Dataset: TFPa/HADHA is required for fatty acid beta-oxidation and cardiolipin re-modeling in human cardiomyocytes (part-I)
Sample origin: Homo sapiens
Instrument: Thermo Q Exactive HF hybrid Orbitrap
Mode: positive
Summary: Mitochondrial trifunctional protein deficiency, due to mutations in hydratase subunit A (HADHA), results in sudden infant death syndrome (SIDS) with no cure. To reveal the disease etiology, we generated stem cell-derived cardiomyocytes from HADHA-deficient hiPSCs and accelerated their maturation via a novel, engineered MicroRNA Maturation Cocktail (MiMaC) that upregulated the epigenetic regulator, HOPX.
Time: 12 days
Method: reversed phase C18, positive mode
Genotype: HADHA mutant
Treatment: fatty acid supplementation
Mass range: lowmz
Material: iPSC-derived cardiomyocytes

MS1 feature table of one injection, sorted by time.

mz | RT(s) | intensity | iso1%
198.1766 | 440 | 2.7e5 | -
419.3152 | 440 | 2.4e5 | -
149.0177 | 440 | 2.2e5 | -
833.2398 | 441 | 2.6e5 | -
156.1131 | 442 | 1.4e6 | -
270.2294 | 442 | 3.2e5 | -
163.1328 | 442 | 3.3e6 | -
313.2734 | 442 | 1.7e6 | 21
635.5009 | 442 | 1.7e6 | 42
341.3048 | 442 | 1.6e6 | 27
677.4857 | 442 | 9.1e5 | 44
810.6370 | 442 | 5.0e5 | 64
154.8788 | 442 | 3.4e5 | -
532.4391 | 442 | 3.0e5 | 40
832.2399 | 442 | 3.0e5 | -
656.6195 | 442 | 2.9e5 | 49
642.6034 | 442 | 2.1e6 | 48
597.5447 | 442 | 1.5e6 | 50
698.6657 | 442 | 1.5e6 | 43
684.6498 | 442 | 1.4e6 | 49
687.5148 | 442 | 7.0e5 | 41
153.6399 | 442 | 3.4e5 | -
144.8808 | 442 | 2.7e5 | -
563.5398 | 442 | 2.5e5 | -
154.8827 | 442 | 2.2e5 | -
670.6345 | 443 | 4.9e5 | 46
124.0870 | 443 | 3.4e5 | -
214.0993 | 443 | 8.9e5 | -
160.0227 | 443 | 4.7e5 | -
214.1086 | 443 | 2.4e5 | -
605.5497 | 445 | 9.6e5 | 36
721.5968 | 445 | 3.8e5 | 63
897.6775 | 445 | 2.9e5 | -
710.6653 | 445 | 4.4e5 | -
668.6194 | 446 | 6.9e5 | 42
339.2894 | 446 | 4.5e5 | 21
724.6810 | 446 | 4.2e5 | 47
661.5164 | 446 | 4.2e5 | 56
703.5014 | 446 | 2.9e5 | 68
666.6030 | 446 | 1.3e6 | 45
671.5601 | 446 | 8.6e5 | 64
817.7144 | 446 | 3.5e5 | -
141.0003 | 447 | 2.9e6 | -
131.1623 | 447 | 2.5e6 | -
214.1017 | 447 | 9.4e5 | -
828.6471 | 447 | 2.2e5 | -
580.6025 | 449 | 9.1e5 | 47
686.5847 | 449 | 4.5e5 | 47
230.1402 | 449 | 4.4e5 | -
721.7173 | 449 | 4.3e5 | 50
667.7071 | 449 | 2.3e5 | 53
1060.8869 | 449 | 2.3e5 | 32
735.7337 | 449 | 3.3e6 | 51
834.6791 | 449 | 1.6e6 | 61
749.7493 | 449 | 1.5e6 | 62
812.6971 | 449 | 1.3e6 | 54
692.6666 | 449 | 1.1e6 | 41
728.5695 | 449 | 4.1e5 | 52
706.6823 | 449 | 3.9e5 | 65
802.6315 | 449 | 3.0e5 | 71
162.1541 | 449 | 2.9e5 | -
948.7621 | 449 | 2.4e5 | 58
794.6875 | 449 | 2.3e5 | 52
269.2263 | 449 | 3.0e6 | 17
135.0837 | 449 | 5.1e5 | -
604.6024 | 450 | 2.5e6 | 42
709.7181 | 450 | 9.8e5 | 56
723.7339 | 450 | 5.1e5 | 52
141.0004 | 451 | 2.7e6 | 9
125.1074 | 451 | 3.8e5 | -
666.6508 | 451 | 2.8e5 | 47
214.0705 | 451 | 2.6e5 | -
131.1623 | 451 | 2.6e6 | -
632.6338 | 452 | 3.3e6 | 46
719.7387 | 452 | 7.4e5 | 54
279.1448 | 453 | 2.6e5 | -
654.6157 | 453 | 8.5e5 | 48
693.7230 | 453 | 6.9e5 | 49
733.7544 | 453 | 2.5e5 | -
606.6183 | 454 | 3.0e6 | 44
628.6003 | 454 | 7.7e5 | 55
323.1965 | 454 | 5.5e5 | 22
653.5475 | 454 | 3.7e5 | 37
135.0838 | 454 | 4.7e5 | 9
369.3516 | 454 | 2.9e5 | -
141.0004 | 455 | 2.8e6 | -
214.1017 | 456 | 1.0e6 | -
830.6994 | 456 | 8.1e5 | 62
279.1734 | 456 | 2.4e5 | -
696.6263 | 456 | 2.2e5 | -
130.1617 | 457 | 4.5e5 | -
198.1767 | 457 | 2.3e5 | -
213.1910 | 457 | 2.3e5 | -
303.1471 | 458 | 2.6e5 | -
371.2403 | 458 | 2.1e5 | -
579.2927 | 459 | 3.9e5 | 40
804.6842 | 459 | 2.8e5 | -
691.4182 | 459 | 2.4e5 | -
131.1624 | 461 | 2.6e6 | -
214.1087 | 461 | 2.2e5 | -
